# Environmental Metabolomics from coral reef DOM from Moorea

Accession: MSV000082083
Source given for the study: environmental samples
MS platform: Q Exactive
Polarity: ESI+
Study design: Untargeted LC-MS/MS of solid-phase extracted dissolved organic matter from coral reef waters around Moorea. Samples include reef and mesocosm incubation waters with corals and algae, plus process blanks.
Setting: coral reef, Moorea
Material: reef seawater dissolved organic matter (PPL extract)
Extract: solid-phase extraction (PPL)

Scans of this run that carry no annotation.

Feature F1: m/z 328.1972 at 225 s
mass/charge | Height
117.0548 | 10000
89.0599 | 2749
311.1704 | 1591
133.0862 | 1583
161.0812 | 829
177.1125 | 614
87.0443 | 337
103.0391 | 254
131.0707 | 200
103.0755 | 197
175.0972 | 136
223.1181 | 130
267.1441 | 110
310.1303 | 107

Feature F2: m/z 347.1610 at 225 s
mass/charge | Height
315.1342 | 10000
347.1616 | 3564
241.0978 | 1798
242.1054 | 635
283.1079 | 544
255.1141 | 417
287.1396 | 416
214.1102 | 243
213.1027 | 146
329.1477 | 137
227.1180 | 122

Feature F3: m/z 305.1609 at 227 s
mass/charge | Height
305.1588 | 10000
84.0559 | 3723
187.1196 | 2151
273.1357 | 1119
287.1516 | 1046
112.0872 | 967
198.1129 | 624
128.0709 | 480
170.0932 | 395
229.1323 | 352
91.0545 | 316
86.0966 | 315
246.1163 | 233
261.1605 | 233
155.0947 | 208
99.0442 | 206
245.1276 | 205
109.0650 | 193
287.0998 | 192
213.1276 | 190
199.1117 | 180
259.1365 | 178
171.1173 | 178
119.0859 | 169
288.1236 | 168
81.0702 | 167
157.1015 | 167
135.0806 | 163

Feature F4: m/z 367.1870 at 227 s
mass/charge | Height
367.1877 | 10000
215.1395 | 6162
82.0654 | 6104
349.1764 | 5908
142.0865 | 4685
184.0972 | 3652
197.1288 | 3628
107.0493 | 3289
276.1232 | 3164
216.1026 | 2869
155.1181 | 2318
125.0600 | 2065
201.1239 | 2053
335.1609 | 1898
349.1349 | 1620
93.0337 | 1400
233.1304 | 1393
88.0395 | 1212
307.1656 | 1106
303.1242 | 1057
289.1545 | 1001
96.0809 | 993
317.1501 | 981
335.1229 | 845
285.1134 | 735
331.1201 | 697
198.1129 | 691
170.0815 | 674

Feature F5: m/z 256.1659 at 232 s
mass/charge | Height
256.1665 | 10000
214.1442 | 8369
196.1335 | 2661
164.1073 | 1956
80.0497 | 633
238.1074 | 573
210.1127 | 406
196.0966 | 342
178.0859 | 328
119.0857 | 323
182.1182 | 310
124.0759 | 303
107.0493 | 258
224.0915 | 249
95.0131 | 247
147.0805 | 237
182.0814 | 224
122.0274 | 222
150.0910 | 221
97.0649 | 211
93.0700 | 200
136.1120 | 198
193.0862 | 171
121.1015 | 155
239.1389 | 155
206.1298 | 151
192.1011 | 147
238.1559 | 139

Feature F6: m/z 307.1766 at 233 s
mass/charge | Height
307.1736 | 10000
248.1285 | 4192
172.1084 | 3499
290.1502 | 2642
247.1447 | 2014
275.1389 | 1301
130.0865 | 1293
289.1541 | 1155
91.0543 | 952
115.0868 | 731
136.0759 | 612
188.1073 | 535
112.0871 | 533
289.1169 | 416
173.0933 | 393
88.0395 | 385
233.1309 | 362
261.1193 | 309
113.0600 | 283
95.0604 | 269
261.1612 | 240
127.0756 | 212
258.1240 | 209
98.0603 | 202
201.0905 | 200
275.1040 | 199
257.1286 | 191
215.1190 | 182

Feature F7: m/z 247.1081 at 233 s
mass/charge | Height
201.1026 | 10000
229.0978 | 2800
247.1081 | 1185
186.0791 | 236
229.1313 | 141
185.0718 | 104

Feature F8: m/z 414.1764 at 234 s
mass/charge | Height
379.1401 | 10000
361.1290 | 7246
333.1337 | 6953
101.0599 | 5786
315.1228 | 4958
397.1530 | 4934
414.1785 | 4670
379.1013 | 3931
75.0444 | 3501
273.1131 | 3391
113.0598 | 3352
99.0442 | 3235
125.0601 | 3154
343.1178 | 3149
111.0444 | 3145
269.1173 | 3088
351.1436 | 2937
287.1278 | 2878
351.1105 | 2537
115.0755 | 2493
333.0964 | 2463
319.1184 | 2363
361.0912 | 2183
97.0650 | 2169
255.1014 | 2167
301.1076 | 2137
206.0819 | 2062
189.1126 | 2037

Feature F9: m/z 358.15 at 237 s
mass/charge | Height
103.0756 | 10000
89.0599 | 7798
133.0862 | 5552
147.1019 | 4226
341.2178 | 3599
177.1125 | 1515
323.1135 | 945
341.1245 | 613
277.1079 | 584
305.1025 | 522
305.1388 | 436
295.1182 | 417
182.1181 | 413
323.1496 | 405
117.0549 | 403
87.0443 | 383
259.0971 | 373
253.1659 | 270
297.1917 | 248
221.1378 | 247
231.1021 | 238
277.1440 | 231
249.1132 | 217
235.0972 | 209
340.1395 | 208
259.1298 | 202
189.0917 | 193
145.1012 | 191

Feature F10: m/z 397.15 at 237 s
mass/charge | Height
397.1461 | 10000
333.1356 | 9304
379.1454 | 9039
315.1233 | 8801
361.1312 | 7555
287.1280 | 6710
227.1072 | 4838
173.0963 | 4712
245.1167 | 4609
380.1327 | 4523
319.1210 | 4506
273.1129 | 4500
157.1015 | 4427
259.0963 | 4407
362.1263 | 4344
269.1171 | 4241
241.0870 | 4165
301.1086 | 4112
231.1001 | 4109
241.1232 | 4099
343.1179 | 3946
271.1333 | 3907
215.1085 | 3900
365.1309 | 3900
229.1228 | 3817
333.0971 | 3767
217.0849 | 3744
297.1120 | 3648

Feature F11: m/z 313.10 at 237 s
mass/charge | Height
267.0979 | 10000
313.1019 | 4856
208.0846 | 3403
87.0443 | 2046
210.1002 | 1584
239.0670 | 1243
195.0770 | 1182
221.0938 | 1176
254.0899 | 940
209.0928 | 814
88.0476 | 805
207.0771 | 766
252.0744 | 630
223.1095 | 600
180.0658 | 513
176.0997 | 392
193.0617 | 391
249.1118 | 391
231.1021 | 366
189.0909 | 344
295.0909 | 344
203.1072 | 327
251.0187 | 325
277.1079 | 316
161.0960 | 291
175.0970 | 280
217.0859 | 270
295.1217 | 262

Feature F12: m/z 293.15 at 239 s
mass/charge | Height
293.1501 | 10000
124.0759 | 4041
275.1386 | 936
122.0602 | 905
248.1285 | 901
275.1754 | 526
96.0809 | 441
276.1224 | 410
187.1120 | 379
230.1176 | 373
159.1170 | 368
163.1121 | 359
243.1498 | 357
152.0708 | 357
204.1390 | 340
145.1014 | 336
136.0757 | 332
247.1430 | 313
261.1235 | 304
173.0966 | 283
165.0914 | 259
105.0701 | 248
261.1595 | 236
215.1063 | 227
161.0963 | 224
229.1212 | 220
119.0854 | 217
147.0806 | 216

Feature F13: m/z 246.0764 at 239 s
mass/charge | Height
218.0817 | 10000
246.0763 | 6011
186.0553 | 3279
158.0604 | 2220
188.0709 | 1483
190.0501 | 1276
160.0396 | 476
176.0709 | 466
130.0653 | 381
75.0444 | 355
214.0503 | 334
182.0814 | 319
216.0660 | 293
159.0681 | 240
169.0863 | 122
128.0496 | 111
172.0395 | 107

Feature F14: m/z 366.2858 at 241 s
mass/charge | Height
366.2855 | 10000
348.2752 | 8826
330.2641 | 4198
312.2533 | 2802
294.2430 | 1593
260.1862 | 1584
95.0857 | 1521
81.0702 | 1515
242.1757 | 1403
348.1483 | 1278
121.1014 | 1057
107.0857 | 1028
122.0713 | 1014
349.1291 | 990
91.0543 | 955
133.1012 | 951
93.0700 | 943
147.1171 | 916
105.0701 | 913
334.1324 | 842
276.2346 | 811
302.1412 | 792
109.1013 | 788
145.1016 | 788
135.1173 | 734
119.0856 | 708
348.1812 | 701
320.1508 | 699

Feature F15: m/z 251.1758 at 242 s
mass/charge | Height
251.1758 | 10000
233.1654 | 5874
205.1705 | 1548
101.0599 | 1033
117.0548 | 670
120.0810 | 613
104.1071 | 515
234.1132 | 317
86.0966 | 263
205.1215 | 224
114.0915 | 218
206.1176 | 204
89.0598 | 195
145.1015 | 187
163.1242 | 178
173.0963 | 175
164.1311 | 169
135.0804 | 166
205.0859 | 157
159.1173 | 155
233.1176 | 149
191.0846 | 146
159.0811 | 145
105.0699 | 141
219.1501 | 140
113.0598 | 140
133.1013 | 138
131.0856 | 135

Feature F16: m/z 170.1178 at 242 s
mass/charge | Height
97.1014 | 10000
125.0963 | 9487
107.0857 | 9478
170.1178 | 6987
83.0858 | 6064
124.1123 | 5132
135.0806 | 4016
79.0545 | 3958
142.1229 | 3132
93.0701 | 1943
153.0912 | 1676
100.1122 | 1410
81.0702 | 1378
152.1072 | 1219
86.0602 | 1198
109.1014 | 1005
100.0759 | 682
111.0806 | 549
117.0701 | 452
83.0494 | 365
91.0544 | 327
82.0655 | 323
84.0810 | 260
152.0169 | 181
110.0965 | 154
109.0650 | 137
110.0684 | 133
143.1072 | 121

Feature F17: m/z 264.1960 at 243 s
mass/charge | Height
264.1962 | 10000
121.1014 | 3108
124.1123 | 1520
98.0966 | 1072
107.0857 | 922
149.0964 | 856
167.1071 | 762
123.1170 | 505
220.2066 | 398
246.1859 | 165
246.1119 | 161
105.0701 | 143
93.0702 | 115
232.0607 | 104
246.1497 | 97
246.0755 | 94
125.0966 | 91
79.0548 | 88
109.1014 | 70
133.1015 | 67
91.0546 | 66
236.1292 | 63
232.1448 | 63
81.0702 | 61
247.1377 | 55
136.1124 | 55
204.0665 | 54
218.0824 | 52

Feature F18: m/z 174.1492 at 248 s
mass/charge | Height
139.1120 | 10000
121.1014 | 6978
97.1014 | 6045
81.0702 | 4370
93.0701 | 3936
97.0650 | 2900
95.0857 | 2446
156.1387 | 2297
111.1170 | 2125
100.0758 | 1622
79.0545 | 1434
83.0494 | 1340
100.1123 | 1113
86.0602 | 1075
114.1280 | 726
174.1492 | 538
157.1228 | 490
114.0916 | 452
83.0858 | 358
132.0659 | 197
118.0653 | 185
128.0710 | 182
101.0598 | 164
85.0651 | 150
138.1280 | 144
146.0602 | 133
132.0808 | 123
100.0396 | 122

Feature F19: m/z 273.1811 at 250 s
mass/charge | Height
114.0916 | 10000
256.1547 | 9478
224.1286 | 9365
96.0809 | 5977
206.1181 | 5117
129.0912 | 4841
228.1598 | 3745
128.0708 | 1841
178.1230 | 1595
146.1180 | 1415
100.0757 | 1254
111.0443 | 1218
180.1384 | 984
177.0919 | 737
97.0652 | 683
181.0862 | 574
241.1621 | 569
105.0698 | 503
111.0805 | 493
109.0650 | 491
123.0808 | 485
95.0491 | 483
139.0753 | 478
107.0859 | 468
167.0708 | 452
119.0860 | 428
79.0546 | 421
121.0650 | 420

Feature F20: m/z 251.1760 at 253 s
mass/charge | Height
251.1756 | 10000
236.1524 | 7388
221.1291 | 1440
191.0700 | 306
205.0866 | 302
233.1667 | 225
145.1012 | 196
208.1212 | 195
205.1074 | 185
131.0858 | 176
191.1062 | 174
177.0911 | 173
233.1182 | 164
163.0757 | 152
159.0809 | 149
187.1113 | 146
233.0448 | 139
135.0806 | 135
133.1014 | 131
119.0856 | 130
107.0856 | 128
215.1070 | 127
206.1200 | 127
193.0971 | 126
173.0967 | 125
159.1173 | 123
149.0959 | 114
163.1121 | 112

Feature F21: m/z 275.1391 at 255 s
mass/charge | Height
275.1394 | 10000
230.1181 | 5898
122.0603 | 3882
204.1389 | 3459
188.1074 | 2173
232.1337 | 1648
161.0964 | 1462
159.1172 | 1302
190.1230 | 1290
202.1232 | 1220
187.1122 | 1050
136.0760 | 1036
133.1014 | 1012
120.0447 | 635
94.0654 | 546
145.1012 | 525
147.1169 | 502
137.0600 | 500
157.1018 | 424
105.0702 | 373
119.0859 | 369
81.0339 | 368
161.1326 | 364
258.1124 | 358
174.1283 | 346
154.0865 | 345
176.1432 | 329
159.0810 | 312

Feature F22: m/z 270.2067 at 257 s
mass/charge | Height
270.2069 | 10000
182.1180 | 2003
252.1962 | 1130
238.1078 | 255
166.0865 | 216
252.1240 | 166
119.0858 | 161
136.1122 | 142
210.1131 | 109
189.1645 | 100
253.1065 | 99
133.1015 | 98
95.0857 | 96
235.0951 | 90
93.0701 | 87
164.1067 | 86
121.1014 | 86
206.1906 | 84
107.0857 | 82
192.1010 | 74
207.1020 | 69
224.1290 | 67
234.1853 | 67
189.0919 | 67
107.0491 | 55
105.0701 | 55
196.0974 | 54
147.1171 | 54

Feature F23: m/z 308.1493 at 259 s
mass/charge | Height
290.1388 | 10000
308.1492 | 6846
230.1179 | 2917
276.1228 | 1361
262.1441 | 1042
258.1125 | 658
202.1230 | 336
188.1065 | 269
216.1022 | 162
244.0968 | 159
264.2324 | 154
234.1125 | 147
248.1291 | 145
202.0854 | 142
190.0862 | 140
262.1091 | 132
214.1233 | 126
276.0891 | 110

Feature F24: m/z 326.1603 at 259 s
mass/charge | Height
308.1497 | 10000
99.0443 | 9438
117.0548 | 8970
110.0603 | 8599
142.0866 | 6479
114.0916 | 3782
326.1626 | 3757
160.0971 | 3652
128.0708 | 3494
308.1137 | 2717
102.0552 | 2615
309.1356 | 2198
291.1232 | 2057
82.0655 | 1914
294.0977 | 1635
263.1280 | 1527
294.1341 | 1299
248.0922 | 1147
276.0898 | 1139
290.1403 | 1102
276.1243 | 1064
266.1023 | 1060
245.1183 | 1004
86.0602 | 995
273.1130 | 985
280.1193 | 967
262.1100 | 945
111.0445 | 924

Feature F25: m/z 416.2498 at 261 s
mass/charge | Height
117.0548 | 10000
89.0599 | 3257
133.0861 | 2391
161.0812 | 1030
177.1124 | 696
399.2220 | 686
87.0443 | 298
103.0391 | 164
416.2533 | 155
249.1334 | 148
131.0706 | 135
363.1444 | 112
381.1594 | 103

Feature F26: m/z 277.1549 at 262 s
mass/charge | Height
277.1548 | 10000
232.1337 | 8599
130.0865 | 2559
135.0806 | 1624
190.1231 | 1613
107.0858 | 1536
157.0765 | 1527
204.1389 | 1090
120.0810 | 1033
163.0758 | 760
147.1170 | 706
121.0650 | 669
167.1070 | 663
161.1328 | 646
189.1276 | 550
93.0700 | 550
175.0876 | 549
217.0979 | 505
148.0759 | 395
161.1079 | 375
231.1020 | 364
259.1416 | 363
133.1014 | 351
259.1038 | 350
231.1394 | 341
189.0913 | 336
245.1302 | 336
145.1013 | 332

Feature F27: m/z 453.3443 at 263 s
mass/charge | Height
453.3444 | 10000
435.3338 | 7148
209.1653 | 3796
322.2493 | 3723
114.0916 | 3210
96.0809 | 1243
226.1919 | 1064
228.1598 | 1042
113.1075 | 668
340.2604 | 557
227.1760 | 466
339.2759 | 369
208.1815 | 252
321.2652 | 245
210.1492 | 124
203.1073 | 93
79.0545 | 89
115.0754 | 88
417.3218 | 72

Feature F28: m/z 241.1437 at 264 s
mass/charge | Height
223.1333 | 10000
101.0235 | 8442
241.1437 | 4160
123.1170 | 3347
165.0913 | 2061
85.0286 | 1539
121.1014 | 1395
107.0857 | 1320
109.0650 | 1146
121.0650 | 948
125.0963 | 861
167.0705 | 738
139.1119 | 706
123.0807 | 663
205.1227 | 651
181.0862 | 532
149.0963 | 529
163.0757 | 521
81.0701 | 492
93.0701 | 483
149.0602 | 479
95.0857 | 478
135.0807 | 465
167.1067 | 410
147.0808 | 401
163.1119 | 392
181.1216 | 388
139.0755 | 370

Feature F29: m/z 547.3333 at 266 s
mass/charge | Height
89.0599 | 10000
133.0862 | 6055
177.1125 | 1272
87.0443 | 1165
131.0706 | 352
447.3477 | 272
107.0705 | 180
175.0970 | 176
117.0913 | 149
221.1387 | 113

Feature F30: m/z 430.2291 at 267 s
mass/charge | Height
117.0548 | 10000
103.0392 | 4683
161.0812 | 1118
103.0755 | 823
147.0655 | 522
87.0443 | 456
89.0599 | 410
133.0862 | 325
147.1018 | 284
235.1176 | 222
413.2000 | 201
191.0916 | 192
249.1337 | 192
430.2269 | 178
131.0706 | 166
207.1227 | 164
395.1294 | 137
163.0965 | 130
121.0862 | 127
349.1275 | 112
205.1069 | 109
377.1193 | 101
355.1966 | 101

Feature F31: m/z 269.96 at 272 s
mass/charge | Height
241.9640 | 10000
269.9588 | 7314
252.1242 | 660
238.1083 | 649
210.1135 | 417
224.1292 | 306
253.1074 | 305
192.1012 | 304
220.0972 | 234
138.0916 | 220
235.0976 | 188
235.1337 | 185
207.1026 | 175
164.1076 | 165
252.1601 | 149
123.0811 | 147
217.1231 | 146
253.1439 | 145
196.0977 | 137
195.9583 | 134
178.0867 | 130
189.0917 | 128
119.0858 | 121
147.0807 | 116
234.1148 | 116
107.0860 | 112
93.0700 | 110
210.0955 | 110

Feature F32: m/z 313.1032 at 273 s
mass/charge | Height
120.0810 | 10000
253.0826 | 9692
207.0770 | 8931
313.1017 | 5215
267.0981 | 3262
180.0658 | 1974
156.0659 | 1869
194.0684 | 1808
295.0911 | 1737
209.0933 | 1492
178.0504 | 1421
249.1120 | 1207
195.0776 | 1163
217.0866 | 1094
166.0504 | 1084
189.0913 | 1072
277.1067 | 942
235.0962 | 941
203.1069 | 915
207.1005 | 898
161.0963 | 892
147.0807 | 850
295.1195 | 839
193.0626 | 829
109.0651 | 809
231.1011 | 796
166.0871 | 781
235.0713 | 771

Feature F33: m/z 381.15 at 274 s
mass/charge | Height
363.1474 | 10000
317.1399 | 8096
345.1349 | 7217
299.1283 | 7080
271.1337 | 5913
257.1175 | 5342
229.1226 | 5234
215.1071 | 4841
349.1376 | 4800
303.1252 | 4680
335.1515 | 4321
239.1073 | 4087
243.1021 | 3958
173.0962 | 3926
201.0906 | 3684
285.1132 | 3628
327.1236 | 3608
289.1443 | 3572
119.0858 | 3567
185.0966 | 3491
187.1125 | 3440
364.1389 | 3394
213.1285 | 3354
243.1384 | 3325
275.1289 | 3313
203.1067 | 3308
231.1017 | 3257
253.1227 | 3225

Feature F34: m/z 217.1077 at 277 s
mass/charge | Height
155.0706 | 10000
173.0813 | 9521
217.1075 | 6948
111.0443 | 6665
129.0548 | 1947
83.0495 | 1925
101.0599 | 1700
89.0599 | 1166
199.0968 | 1083
157.1018 | 583
171.1169 | 580
127.0756 | 558
171.0807 | 432
143.0860 | 419
175.0756 | 415
121.0651 | 352
81.0703 | 338
93.0700 | 334
85.0651 | 320
89.0234 | 302
83.0857 | 295
139.0756 | 287
105.0702 | 282
145.1013 | 268
143.0704 | 261
113.0599 | 257
167.0707 | 241
107.0859 | 235

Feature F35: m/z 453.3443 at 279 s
mass/charge | Height
453.3445 | 10000
435.3339 | 3335
209.1653 | 2932
100.1123 | 2883
210.1493 | 2546
226.1920 | 1001
336.2286 | 995
182.1543 | 820
326.2808 | 542
139.0868 | 317
128.0708 | 291
83.0858 | 269
228.1599 | 239
111.0443 | 205
417.3235 | 182
227.1762 | 163
127.0868 | 159
140.0708 | 136
335.2448 | 129
308.2699 | 113
343.3082 | 91
100.0759 | 88
110.0604 | 86
192.1380 | 85
117.1388 | 66
126.0915 | 64
112.0760 | 54
147.1170 | 52

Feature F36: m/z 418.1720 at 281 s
mass/charge | Height
179.0706 | 10000
151.0757 | 7529
155.0342 | 5391
173.0449 | 5063
211.0968 | 4614
113.0235 | 2971
85.0287 | 2773
131.0342 | 2329
337.1283 | 1185
383.1310 | 1060
365.1229 | 1040
305.1022 | 763
319.1182 | 743
145.0497 | 669
365.1610 | 662
159.0293 | 613
355.1393 | 613
127.0391 | 594
323.1129 | 567
95.0128 | 562
347.1496 | 541
277.1076 | 521
291.1230 | 499
123.0804 | 491
333.0973 | 483
196.0430 | 481
99.0445 | 463
109.0650 | 462

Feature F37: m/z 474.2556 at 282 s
mass/charge | Height
117.0548 | 10000
103.0392 | 5044
161.0813 | 1184
89.0599 | 668
103.0755 | 641
147.0654 | 598
133.0862 | 509
87.0443 | 486
127.0755 | 342
147.1019 | 266
235.1179 | 246
191.0919 | 234
131.0705 | 229
249.1334 | 214
474.2591 | 203
457.2270 | 168
207.1229 | 165
163.0968 | 163
121.0862 | 147
447.3477 | 140
177.1125 | 137
157.0867 | 107
205.1072 | 105

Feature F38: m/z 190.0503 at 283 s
mass/charge | Height
167.0558 | 10000
169.0350 | 4255
190.0503 | 4011
149.0452 | 3428
151.0244 | 1230
172.0396 | 162

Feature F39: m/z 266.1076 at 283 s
mass/charge | Height
182.0499 | 10000
266.1065 | 7285
248.0957 | 1986
248.1294 | 1196
234.1120 | 894
231.0697 | 700
234.0761 | 574
206.0808 | 468
220.1349 | 446
220.0990 | 374
206.1199 | 365
248.1658 | 315
133.1012 | 261
194.0495 | 261
119.0859 | 160
107.0856 | 160
248.2016 | 153
190.0871 | 151
216.0671 | 142
177.0913 | 141
163.0760 | 138
192.1025 | 138
149.0961 | 134
174.0910 | 134
138.0918 | 133
147.1175 | 131
134.0467 | 129
204.1388 | 129

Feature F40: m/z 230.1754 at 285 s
mass/charge | Height
174.1129 | 10000
230.1750 | 3442
130.1229 | 3335
112.1123 | 3000
84.0811 | 225
166.0867 | 185
95.0859 | 169
138.0916 | 154
213.1129 | 148
124.0759 | 133

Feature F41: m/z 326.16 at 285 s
mass/charge | Height
308.1493 | 10000
110.0602 | 5835
128.0708 | 5049
142.0865 | 4045
146.0814 | 4006
294.1336 | 3928
125.0599 | 1522
272.1284 | 1516
290.1389 | 1459
84.0446 | 1426
240.1025 | 1234
131.0494 | 1183
276.1231 | 1135
326.1604 | 1109
160.0971 | 1008
121.0649 | 974
116.0707 | 801
102.0551 | 780
82.0654 | 775
89.0599 | 775
111.0442 | 740
114.0915 | 664
258.1129 | 579
103.0544 | 558
198.0914 | 515
143.0704 | 464
133.0863 | 451
99.0443 | 438

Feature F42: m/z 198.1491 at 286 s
mass/charge | Height
170.1543 | 10000
198.1492 | 3694
138.0915 | 1774
166.0863 | 1127
88.1123 | 1104
180.1385 | 925
124.0761 | 734
152.1066 | 587
152.1436 | 543
85.0651 | 508
138.0549 | 366
135.1172 | 323
100.0758 | 318
180.1099 | 297
110.0608 | 296
82.0653 | 231
134.1046 | 229
111.0441 | 222
83.0494 | 216
120.0893 | 200
107.0858 | 195
108.0891 | 192
95.0857 | 168
156.1389 | 161
162.1000 | 157
115.0754 | 154
166.0500 | 149
124.0842 | 101

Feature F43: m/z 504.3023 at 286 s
mass/charge | Height
117.0548 | 10000
89.0599 | 3440
133.0862 | 2532
161.0812 | 1068
177.1125 | 743
87.0443 | 406
487.2754 | 402
249.1335 | 157
131.0705 | 130
221.1386 | 112

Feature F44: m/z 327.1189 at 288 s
mass/charge | Height
281.1134 | 10000
327.1172 | 8633
221.0929 | 8247
267.0980 | 6074
193.0977 | 5669
162.0791 | 5439
253.1188 | 4927
175.0874 | 3164
203.0825 | 2539
179.0821 | 2429
299.1236 | 2362
239.1035 | 2335
96.0809 | 2295
210.1001 | 2047
151.0867 | 1975
195.0771 | 1776
238.0954 | 1702
235.1079 | 1456
122.0603 | 1296
209.0932 | 1191
147.0689 | 1096
147.0564 | 1028
249.0869 | 975
249.1128 | 948
190.0738 | 887
165.1034 | 866
150.0792 | 857
136.0759 | 834

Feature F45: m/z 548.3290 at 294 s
mass/charge | Height
117.0548 | 10000
89.0599 | 3853
133.0862 | 2463
161.0812 | 964
87.0443 | 657
177.1125 | 645
531.3002 | 200
131.0705 | 180
249.1335 | 121
103.0392 | 110
221.1387 | 102
447.3481 | 101

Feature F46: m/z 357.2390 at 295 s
mass/charge | Height
357.2398 | 10000
278.1753 | 1672
296.1859 | 1609
339.2292 | 1050
307.1300 | 553
89.0599 | 517
250.1806 | 492
268.1904 | 304
322.1349 | 284
293.1390 | 271
133.0864 | 260
275.1286 | 243
340.1452 | 239
261.1116 | 236
215.1069 | 224
119.0855 | 213
233.1171 | 211
173.0966 | 206
329.2438 | 206
81.0701 | 203
219.1008 | 202
175.1117 | 196
95.0493 | 196
109.0651 | 191
279.1272 | 191
321.1310 | 187
187.1125 | 184
107.0855 | 182

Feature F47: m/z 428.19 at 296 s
mass/charge | Height
393.1556 | 10000
375.1447 | 7847
347.1498 | 6958
329.1389 | 5684
333.1339 | 4517
411.1714 | 4451
357.1340 | 4407
393.1160 | 3967
315.1230 | 3601
365.1629 | 3379
287.1280 | 3320
301.1439 | 3289
283.1330 | 3179
347.1131 | 2903
269.1175 | 2883
259.1335 | 2751
361.1294 | 2661
365.1191 | 2561
241.1235 | 2412
375.1823 | 2372
319.1547 | 2222
255.1393 | 2178
297.1119 | 2148
273.1128 | 2129
213.0921 | 2100
227.1073 | 1991
351.1457 | 1987
215.1081 | 1969

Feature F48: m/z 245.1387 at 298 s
mass/charge | Height
125.0963 | 10000
189.1125 | 8022
97.1014 | 7783
245.1388 | 6528
227.1283 | 3872
107.0857 | 2292
83.0858 | 2155
171.1019 | 1644
135.0806 | 1124
79.0546 | 901
153.0913 | 851
81.0702 | 839
143.1069 | 638
93.0701 | 604
109.1013 | 406
83.0494 | 325
111.0806 | 305
117.0701 | 245
85.0650 | 219
91.0544 | 174
101.0599 | 131
101.0964 | 117
128.1438 | 114
109.0648 | 110
167.0703 | 106
157.1011 | 105
95.0856 | 100

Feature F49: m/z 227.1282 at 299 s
mass/charge | Height
227.1281 | 10000
125.0963 | 4375
97.1014 | 3188
189.1125 | 2637
107.0857 | 1858
167.0706 | 1276
93.0701 | 1137
135.0807 | 1052
149.0963 | 1003
79.0545 | 995
100.1122 | 829
83.0858 | 798
109.1013 | 768
153.0913 | 765
81.0701 | 752
171.1020 | 709
167.1070 | 685
121.1015 | 654
109.0651 | 646
123.0806 | 600
121.0649 | 539
209.1170 | 531
181.0861 | 446
163.1119 | 435
95.0492 | 413
95.0857 | 408
191.1069 | 395
195.0652 | 379

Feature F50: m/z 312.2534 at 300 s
mass/charge | Height
186.1493 | 10000
276.2325 | 5225
294.2430 | 4729
312.2528 | 2222
168.1387 | 1973
294.1345 | 552
295.1175 | 490
126.0917 | 462
138.1280 | 370
277.1435 | 356
295.1540 | 356
142.1233 | 343
249.1125 | 335
277.1070 | 314
124.0761 | 272
280.1181 | 262
231.1025 | 248
109.1014 | 237
234.1141 | 236
112.1120 | 220
248.1285 | 211
231.1378 | 208
117.0548 | 207
259.1325 | 197
276.1259 | 197
150.1277 | 190
252.1217 | 181
107.0860 | 176

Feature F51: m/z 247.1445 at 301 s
mass/charge | Height
202.1230 | 10000
247.1444 | 8003
230.1181 | 3457
147.0556 | 2469
174.0917 | 1526
174.1281 | 1251
187.1120 | 862
188.1069 | 750
212.1075 | 743
159.1174 | 740
201.1265 | 623
176.1070 | 557
145.1013 | 515
173.0965 | 461
229.0975 | 451
218.1055 | 436
119.0856 | 427
146.0605 | 427
169.0866 | 418
157.1021 | 400
131.0861 | 377
105.0701 | 364
229.1356 | 350
173.1331 | 347
204.1386 | 343
229.1230 | 335
107.0856 | 323
187.0754 | 316
